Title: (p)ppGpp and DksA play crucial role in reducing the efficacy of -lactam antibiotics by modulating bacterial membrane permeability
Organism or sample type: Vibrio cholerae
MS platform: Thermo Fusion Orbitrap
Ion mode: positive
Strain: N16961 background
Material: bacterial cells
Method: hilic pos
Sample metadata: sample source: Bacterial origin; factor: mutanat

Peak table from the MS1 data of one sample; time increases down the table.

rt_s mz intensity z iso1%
379 122.0813 1.2e6 1 5
379 133.0608 1.9e5 - -
379 360.1501 9.7e4 - -
379 273.0370 8.9e4 - -
379 175.1077 7.9e4 - -
381 261.0372 8.9e5 1 7
381 243.0266 6.9e5 1 8
381 613.1594 1.2e5 1 28
383 216.0633 2.0e6 1 6
383 298.9930 6.0e5 1 7
383 278.0636 5.9e5 1 7
383 225.0159 4.5e5 1 6
383 156.0769 4.2e5 1 6
383 254.0191 3.7e5 1 6
383 521.0668 2.8e5 1 12
383 476.0930 2.7e5 1 14
383 198.0526 2.7e5 - -
383 127.0391 2.4e5 1 7
383 514.0489 1.9e5 1 12
383 176.1030 1.7e5 - -
383 98.9843 1.6e5 - -
383 559.0227 1.5e5 1 15
383 283.0190 1.4e5 1 6
383 207.0053 1.3e5 1 8
383 596.9786 9.8e4 1 14
383 357.2861 9.6e4 - -
383 431.1191 9.2e4 - -
385 336.9488 1.7e5 1 8
387 462.2195 3.2e5 1 20
387 291.1299 1.4e5 - -
387 434.9257 9.8e4 1 7
388 391.1824 1.3e5 - -
390 310.8287 9.7e4 - -
392 216.1707 4.4e5 1 11
392 174.8960 2.0e5 - -
392 244.2020 7.5e4 - -
395 212.8518 1.3e5 - -
399 203.2230 1.6e5 1 12
401 522.2030 6.5e5 1 20
401 106.0864 3.5e5 1 4
401 543.1323 2.9e5 1 18
401 527.1584 8.0e4 - -
403 131.1180 1.7e6 1 8
403 114.0915 7.2e5 1 8
404 193.1434 1.1e5 - -
404 262.2458 8.8e4 - -
406 117.1023 9.0e4 1 7
415 684.2557 2.9e5 1 28
415 276.2614 2.1e5 1 8
415 705.1851 1.5e5 1 30
415 191.1026 1.2e5 - -
415 667.2293 7.8e4 1 29
424 314.7875 1.9e5 - -
424 232.8418 1.5e5 - -
424 299.1983 1.4e5 1 18
424 376.7879 9.1e4 - -
424 276.8316 8.8e4 - -
426 136.9403 1.0e7 1 2
426 234.9173 9.3e6 1 4
426 332.8944 6.0e6 1 6
426 176.8754 4.1e6 1 1
426 290.8837 1.2e6 1 4
426 430.8713 1.2e6 - -
426 94.9298 9.9e5 - -
426 318.8786 8.6e5 1 5
426 372.8294 7.6e5 1 5
426 220.9016 5.1e5 1 3
426 528.8482 5.1e5 - -
426 432.8693 4.2e5 - -
426 122.9246 3.7e5 - -
426 470.8064 3.7e5 - -
426 330.8188 2.7e5 - -
426 112.8958 2.6e5 - -
426 313.2140 2.4e5 1 16
426 336.8905 1.9e5 - -
426 274.8523 1.9e5 - -
426 626.8252 1.7e5 - -
426 472.7857 1.7e5 - -
426 628.8046 1.7e5 - -
426 238.9134 1.5e5 - -
426 96.9279 1.5e5 - -
426 416.8556 1.5e5 - -
426 472.8043 1.5e5 - -
426 192.9066 1.4e5 - -
426 374.8087 1.4e5 - -
426 630.7839 1.3e5 - -
426 568.7834 1.3e5 - -
426 308.8498 1.2e5 - -
426 486.8377 1.2e5 - -
426 276.8680 1.1e5 - -
426 334.8736 1.1e5 - -
426 412.7646 8.7e4 - -
426 114.8929 8.5e4 - -
426 632.7632 8.0e4 - -
426 358.8137 7.7e4 - -
426 532.8070 7.6e4 - -
426 474.7650 7.5e4 - -
427 414.8975 1.0e5 - -
431 218.9434 1.2e6 1 5
431 160.9015 9.2e5 - -
431 316.9206 3.7e5 1 7
431 78.9558 1.5e5 - -
431 274.9100 1.3e5 - -
433 202.9694 1.4e6 - -
433 144.9276 9.8e5 - -
433 242.9619 5.2e5 - -
433 120.9663 2.8e5 - -
433 204.9674 9.7e4 - -
434 270.9567 2.4e5 - -
434 438.9164 7.4e4 - -
436 128.9536 3.6e6 1 1
436 250.9491 8.0e5 1 4
436 332.9522 4.8e5 - -
436 562.9301 4.3e5 - -
436 398.9240 3.7e5 - -
436 480.9270 3.6e5 1 7
436 540.9482 2.4e5 1 13
436 376.9421 1.9e5 - -
436 414.9553 1.8e5 - -
436 458.9450 1.5e5 - -
436 210.9566 1.4e5 - -
436 521.9287 1.2e5 - -
436 268.9154 1.1e5 - -
436 586.8914 9.2e4 - -
436 646.9125 9.0e4 - -
436 574.9107 8.7e4 - -
436 615.9120 8.0e4 - -
436 492.9078 7.8e4 - -
436 668.8942 7.6e4 - -
436 728.9156 7.5e4 - -
438 644.9330 5.0e5 1 11
438 726.9361 4.2e5 1 14
438 509.9480 3.7e5 1 9
438 550.9494 3.7e5 - -
438 496.9583 3.3e5 - -
438 244.9540 3.1e5 - -
438 622.9513 2.3e5 1 15
438 578.9614 2.3e5 - -
438 278.9441 2.0e5 - -
438 685.9345 1.9e5 - -
438 704.9544 1.8e5 1 20
438 786.9574 1.6e5 1 16
438 767.9376 1.6e5 - -
438 468.9465 1.6e5 - -
438 603.9316 1.5e5 - -
438 212.9722 1.5e5 - -
438 518.9662 1.3e5 - -
438 738.9168 1.2e5 - -
438 674.4557 1.2e5 - -
438 660.9645 1.2e5 - -
438 350.9185 1.1e5 - -
438 246.9511 9.9e4 - -
438 820.9201 9.6e4 - -
438 779.9184 9.6e4 - -
438 666.9461 9.1e4 - -
438 697.9153 8.5e4 - -
438 510.4498 8.5e4 2 38
438 832.9004 8.5e4 - -
438 678.9298 8.3e4 - -
438 514.9246 7.7e4 - -
438 596.9271 7.6e4 - -
438 80.9480 7.5e4 - -
438 861.9215 7.4e4 - -
440 104.9924 1.6e7 1 2
440 292.9597 4.3e6 1 6
440 226.9880 3.7e6 1 4
440 579.9705 7.7e5 1 8
440 497.9675 7.1e5 1 7
440 172.9798 6.0e5 - -
440 516.9870 5.7e5 1 12
440 808.9393 4.6e5 1 16
440 673.9539 3.5e5 1 11
440 714.9555 3.5e5 1 12
440 591.9510 3.3e5 - -
440 755.9571 3.2e5 - -
440 632.9524 3.2e5 - -
440 606.9563 2.9e5 1 13
440 796.9587 2.8e5 1 14
440 90.9768 2.7e5 - -
440 688.9594 2.5e5 - -
440 539.4706 2.5e5 - -
440 442.9502 2.2e5 - -
440 572.9645 2.0e5 - -
440 890.9424 2.0e5 1 21
440 770.9622 1.9e5 1 19
440 283.2244 1.8e5 1 23
440 654.9668 1.8e5 - -
440 498.4691 1.7e5 - -
440 878.9616 1.7e5 - -
440 695.9671 1.7e5 - -
440 408.9602 1.5e5 - -
440 490.9626 1.5e5 - -
440 144.9849 1.5e5 - -
440 613.9640 1.5e5 - -
440 531.9610 1.4e5 2 39
440 849.9407 1.4e5 - -
440 707.9483 1.1e5 - -
440 919.9635 1.1e5 - -
440 756.4588 1.0e5 - -
440 240.9672 1.0e5 - -
440 760.9323 9.8e4 - -
440 950.9637 9.3e4 - -
440 830.9522 9.3e4 - -
440 633.4542 9.2e4 - -
440 270.1754 9.0e4 - -
440 267.8295 8.8e4 - -
440 592.4524 8.7e4 - -
440 715.4572 8.3e4 2 50
440 789.9515 8.3e4 - -
440 551.4510 7.8e4 - -
441 268.9986 4.4e7 1 7
441 186.9954 2.5e7 1 4
441 351.0017 2.1e7 1 9
441 433.0048 1.7e7 1 11
441 515.0079 1.1e7 1 13
441 597.0108 7.4e6 1 14
441 679.0136 5.0e6 1 17
441 538.9689 3.7e6 1 11
441 254.9829 3.4e6 1 5
441 374.9628 3.2e6 1 8
441 761.0166 3.0e6 1 19
441 620.9718 2.8e6 1 13
441 456.9658 2.5e6 1 10
441 702.9747 2.3e6 1 15
441 843.0196 1.9e6 1 21
441 784.9778 1.7e6 1 16
441 526.9882 1.6e6 1 9
441 567.9897 1.6e6 1 10
441 418.9889 1.3e6 1 9
441 336.9859 1.3e6 1 8
441 608.9912 1.2e6 1 10
441 866.9810 1.1e6 1 22
441 500.9920 1.0e6 1 13
441 649.9926 9.1e5 1 9
441 925.0229 9.0e5 1 23
441 582.9951 7.5e5 1 15
441 690.9941 7.0e5 1 11
441 664.9981 6.3e5 1 15
441 661.9733 5.9e5 1 9
441 731.9958 5.3e5 1 13
441 948.9843 5.3e5 1 21
441 743.9764 4.5e5 1 16
441 527.4899 4.4e5 2 33
441 568.4914 4.3e5 2 37
441 747.0012 4.2e5 1 19
441 609.4931 3.7e5 - -
441 772.9974 3.7e5 - -
441 297.2400 3.3e5 1 19
441 485.9868 3.1e5 - -
441 825.9796 3.1e5 1 18
441 813.9988 3.1e5 - -
441 560.9820 3.0e5 - -
441 650.4944 3.0e5 - -
441 638.0122 2.8e5 - -
441 829.0044 2.8e5 1 25
441 472.9971 2.7e5 1 13
441 524.9533 2.6e5 1 12
441 519.9804 2.6e5 - -
441 691.4961 2.6e5 - -
441 601.9834 2.2e5 2 40
441 802.0183 2.2e5 - -
441 837.9602 2.1e5 - -
441 703.4764 2.1e5 - -
441 642.9849 2.0e5 - -
441 732.4979 2.0e5 - -
441 621.4735 1.9e5 - -
441 580.4722 1.9e5 - -
441 683.9866 1.9e5 - -
441 855.0005 1.9e5 - -
441 390.9940 1.8e5 - -
441 744.4782 1.8e5 - -
441 785.4794 1.8e5 2 155
441 360.9470 1.8e5 - -
441 662.4752 1.7e5 - -
441 911.0074 1.7e5 - -
441 736.9699 1.7e5 - -
441 907.9825 1.7e5 - -
441 765.9896 1.6e5 - -
441 773.4990 1.5e5 - -
441 852.9655 1.5e5 - -
441 826.4812 1.4e5 - -
441 814.5004 1.3e5 - -
441 818.9724 1.2e5 - -
441 724.9879 1.2e5 2 47
441 326.9571 1.2e5 - -
441 993.0108 1.1e5 - -
441 777.9705 1.1e5 - -
441 761.5185 1.1e5 - -
441 713.0076 1.1e5 - -
441 795.0107 9.9e4 - -
441 884.0212 9.7e4 - -
441 672.0057 9.7e4 - -
441 847.9927 9.7e4 - -
441 679.5156 9.7e4 - -
441 754.0092 9.4e4 - -
441 631.0048 9.4e4 - -
441 867.4824 9.1e4 - -
441 934.9686 8.9e4 - -
441 486.4885 8.7e4 - -
441 900.9755 8.6e4 - -
441 937.0032 8.5e4 - -
441 797.4607 8.5e4 - -
441 555.9675 8.4e4 - -
441 561.4835 8.3e4 - -
441 859.9734 8.2e4 - -
441 960.9648 8.1e4 - -
441 838.4619 7.9e4 - -
441 855.5022 7.8e4 - -
441 748.9493 7.4e4 - -
443 720.0151 3.4e5 - -
443 612.9846 2.8e5 - -
443 575.9766 2.2e5 - -
443 694.9878 2.1e5 - -
443 896.0018 1.6e5 - -
443 806.9910 1.4e5 - -
443 776.9910 1.2e5 - -
443 616.9780 1.2e5 - -
443 710.9619 1.2e5 - -
443 698.9810 1.1e5 - -
443 628.9587 1.1e5 - -
443 587.9570 9.8e4 - -
443 908.4843 8.9e4 - -
443 505.9545 7.5e4 - -
445 284.9724 2.5e6 1 7
445 366.9755 1.4e6 1 9
445 448.9785 9.6e5 1 12
445 530.9816 5.7e5 1 10
445 554.9428 1.9e5 - -
445 546.9556 1.6e5 - -
445 472.9397 1.4e5 - -
445 636.9458 1.4e5 - -
445 718.9490 1.2e5 - -
445 800.9526 1.0e5 - -
445 763.9442 8.5e4 - -
447 308.9336 3.9e5 - -
447 242.9618 3.4e5 - -
447 120.9663 1.6e5 - -
447 132.9050 1.3e5 - -
447 266.9231 1.1e5 - -
447 300.9463 9.4e4 - -
447 520.9196 7.6e4 - -
448 144.9276 5.7e5 - -
448 234.9178 2.8e5 - -
448 168.9461 1.7e5 - -
448 218.9433 1.0e5 - -
448 292.8764 7.8e4 - -
450 250.8917 1.1e5 - -
450 78.9558 8.4e4 - -
450 184.9200 7.5e4 - -
454 136.9402 9.8e4 - -
457 160.9014 1.9e5 - -
512 147.1129 1.3e5 1 7
516 175.1190 1.0e5 1 5
647 176.8753 1.6e5 - -
650 157.1700 1.5e5 1 10
750 140.0020 9.6e4 - -
785 163.1329 7.8e4 - -
1046 419.3157 1.1e5 - -
1057 139.1118 1.1e5 - -
1076 445.1202 1.1e5 - -
1087 464.1431 2.6e5 - -
1092 304.2483 9.7e4 1 19
1096 462.1469 1.3e6 1 31
1128 122.0813 8.3e4 - -
1172 276.1958 9.9e4 1 20
1174 484.2543 7.5e4 1 25
1176 526.4315 1.6e5 1 29
1176 482.4052 1.5e5 1 27
1176 570.4577 1.3e5 1 33
1176 614.4840 1.1e5 1 38
1176 658.5101 8.6e4 1 34
1176 512.4158 8.3e4 1 26
1176 556.4420 8.0e4 1 31
1176 540.4471 7.9e4 1 28
1176 468.3896 7.8e4 1 25
1178 279.1591 3.7e5 1 16
1178 149.0234 1.4e5 1 10
1178 438.3790 1.1e5 1 27
1178 317.1150 1.0e5 1 19
1178 496.4209 7.6e4 1 28
1179 297.0583 4.3e5 1 9
1179 116.0529 1.4e5 - -
1181 391.2844 1.3e5 1 28
1181 371.3157 1.2e5 1 22
1197 680.4803 2.2e5 1 43
1197 663.4538 9.3e4 1 44
1197 195.1856 7.6e4 1 12
1199 532.4396 2.5e5 1 30
1199 553.3689 1.9e5 1 30
1199 721.5069 8.3e4 1 45
1218 242.2844 1.4e6 1 18
1249 130.1591 8.4e4 1 8
